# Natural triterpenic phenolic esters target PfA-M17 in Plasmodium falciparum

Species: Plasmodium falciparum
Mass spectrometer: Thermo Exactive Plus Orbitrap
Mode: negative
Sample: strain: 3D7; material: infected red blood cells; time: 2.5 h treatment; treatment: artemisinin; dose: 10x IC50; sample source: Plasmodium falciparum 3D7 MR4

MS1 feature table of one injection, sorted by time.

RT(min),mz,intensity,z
6.71,194.873,6.2e5,-
6.75,156.991,4.0e6,-
6.75,158.925,8.8e5,-
6.76,140.977,3.4e6,-
6.76,116.928,3.3e6,-
6.76,247.093,1.2e6,-
6.77,141.092,1.1e6,-
6.78,195.950,1.0e6,-
6.78,139.980,8.1e5,-
6.78,132.946,5.5e5,-
6.79,294.927,4.0e6,-
6.79,194.951,3.4e6,1
6.80,292.916,1.5e6,-
6.80,392.905,1.2e6,-
6.80,178.940,1.0e6,-
6.80,176.932,9.0e5,-
6.80,293.927,7.8e5,-
6.81,194.943,4.7e6,-
6.82,194.952,1.2e6,-
6.82,141.092,1.0e6,-
6.82,176.056,6.3e5,-
6.83,294.927,3.6e6,-
6.84,194.954,6.3e5,-
6.85,196.894,1.7e6,-
6.85,96.996,1.7e6,-
6.85,96.943,1.6e6,-
6.88,194.966,9.6e5,-
6.89,140.977,3.1e6,-
6.89,423.092,1.3e6,1
6.89,325.115,1.0e6,1
6.90,178.940,9.7e5,-
6.90,429.058,6.9e5,-
6.92,292.917,1.1e6,-
6.92,96.983,5.4e5,-
6.93,96.963,8.6e5,-
6.93,158.925,7.1e5,-
6.93,96.961,6.2e5,-
6.93,96.981,5.1e5,-
6.94,194.951,3.1e6,-
6.94,194.942,2.6e6,-
6.94,141.092,1.1e6,-
6.94,141.017,7.5e5,-
6.94,194.966,6.2e5,-
6.94,194.927,5.8e5,-
6.95,119.035,1.2e6,-
6.98,220.943,1.0e6,-
6.99,383.115,5.0e5,-
7.00,140.977,3.0e6,-
7.00,141.017,8.1e5,-
7.00,178.940,7.7e5,-
7.01,119.035,1.2e6,-
7.01,292.917,9.8e5,-
7.01,481.091,6.2e5,1
7.03,196.895,1.9e6,-
7.03,141.017,9.4e5,-
7.05,454.976,4.3e6,-
7.05,194.943,2.2e6,-
7.05,206.085,8.6e5,1
7.06,156.991,1.8e6,-
7.06,552.953,9.6e5,1
7.07,119.035,1.2e6,-
7.07,194.872,4.9e5,-
7.09,96.963,1.1e6,-
7.09,96.977,7.6e5,-
7.09,194.927,6.2e5,-
7.10,122.966,1.0e6,-
7.11,100.934,5.0e5,-
7.15,220.943,1.2e6,-
7.19,178.940,5.2e5,-
7.21,140.977,3.4e6,-
7.21,196.895,2.3e6,-
7.21,139.980,7.3e5,-
7.23,178.973,2.3e6,-
7.23,96.996,6.9e5,-
7.23,178.940,4.8e5,-
7.24,216.928,2.0e6,-
7.24,194.942,1.6e6,-
7.25,174.947,7.4e5,-
7.26,141.017,1.6e6,-
7.26,119.035,1.4e6,-
7.26,122.966,1.3e6,-
7.27,116.929,2.3e6,-
7.27,98.974,1.4e6,-
7.27,130.944,1.1e6,-
7.31,119.035,1.4e6,-
7.31,139.980,8.8e5,-
7.32,196.895,2.2e6,-
7.32,122.966,1.2e6,-
7.33,220.943,1.4e6,-
7.33,130.944,1.1e6,-
7.34,119.035,1.4e6,-
7.35,314.905,1.5e6,-
7.35,122.966,1.4e6,-
7.36,140.977,3.8e6,-
7.36,412.882,1.4e6,-
7.38,160.935,1.1e6,-
7.40,98.974,8.2e5,-
7.40,139.980,7.4e5,-
7.40,217.003,6.3e5,-
7.41,141.017,2.2e6,-
7.42,178.973,2.8e6,-
7.42,216.928,2.2e6,-
7.42,174.947,9.3e5,-
7.43,158.119,6.0e5,-
7.46,103.040,1.5e6,-
7.46,286.166,5.1e5,1
7.47,372.081,6.8e5,1
7.48,274.105,2.0e6,1
7.48,226.145,1.1e6,-
7.48,484.987,9.7e5,1
7.48,349.054,8.3e5,1
7.49,387.010,4.3e6,1
7.49,245.043,1.6e6,1
7.49,141.092,1.1e6,-
7.49,304.230,7.7e5,-
7.49,202.145,5.5e5,1
7.50,103.040,1.9e6,1
7.50,236.078,5.9e5,1
7.51,116.929,2.7e6,-
7.51,89.024,8.9e5,-
7.51,158.119,8.5e5,1
7.51,193.035,6.4e5,-
7.51,177.040,6.3e5,-
7.51,161.047,5.5e5,-
7.52,130.944,1.4e6,-
7.52,261.029,6.7e5,1
7.52,100.934,6.7e5,-
7.52,121.031,6.1e5,-
7.52,110.976,5.3e5,-
7.54,234.976,6.6e5,1
7.56,402.092,1.9e6,1
7.56,204.124,7.9e5,1
7.58,153.103,8.4e5,1
7.59,326.989,2.0e6,1
7.62,141.017,3.8e6,-
7.62,217.003,1.3e6,-
7.62,96.971,5.4e5,-
7.65,285.255,4.7e5,1
7.66,150.056,8.1e5,-
7.67,141.017,3.1e6,1
7.67,288.218,5.3e5,1
7.68,289.213,7.4e5,1
7.69,132.946,5.0e6,-
7.69,264.174,1.3e6,1
7.70,154.928,2.0e6,-
7.70,153.869,1.4e6,-
7.70,155.866,8.3e5,-
7.70,156.925,6.4e5,-
7.71,272.089,2.3e6,1
7.74,319.044,2.0e6,1
7.75,134.943,1.8e6,-
7.76,87.045,4.9e6,-
7.77,92.928,7.7e5,-
7.77,144.035,6.0e5,-
7.77,229.083,6.0e5,1
7.77,162.839,5.5e5,-
7.77,94.925,5.0e5,-
7.78,214.113,4.9e6,1
7.78,228.965,1.5e6,1
7.78,204.092,1.1e6,1
7.78,366.960,6.5e5,-
7.78,160.842,5.7e5,-
7.78,218.107,5.4e5,1
7.78,216.093,5.1e5,1
7.79,265.169,2.2e6,-
7.79,267.166,7.6e5,1
7.79,290.965,5.1e5,-
7.80,343.020,4.5e6,1
7.80,172.010,3.0e6,-
7.80,206.983,2.9e6,1
7.80,316.216,6.3e5,1
7.81,134.895,2.1e6,-
7.81,201.802,1.1e6,-
7.81,136.892,6.4e5,-
7.81,193.815,5.8e5,-
7.82,286.135,5.4e5,1
7.83,250.158,9.5e5,1
7.83,270.140,9.2e5,1
7.84,89.024,9.7e5,-
7.85,174.956,8.4e5,-
7.85,284.155,4.7e5,1
7.86,229.012,4.2e6,1
7.86,326.065,6.9e5,1
7.87,177.040,1.1e6,-
7.88,146.046,2.8e6,1
7.89,125.001,2.2e6,-
7.90,90.028,1.8e6,-
7.90,177.040,1.2e6,1
7.90,289.033,1.2e6,1
7.91,322.045,8.1e5,1
7.92,226.145,8.6e5,-
7.93,125.001,3.5e6,1
7.93,90.028,3.0e6,1
7.93,92.928,5.8e5,-
7.95,259.022,3.6e6,1
7.95,177.040,9.0e5,-
7.97,132.946,1.8e6,-
7.97,141.092,6.8e5,-
7.99,260.154,3.6e6,1
8.01,87.045,3.7e6,-
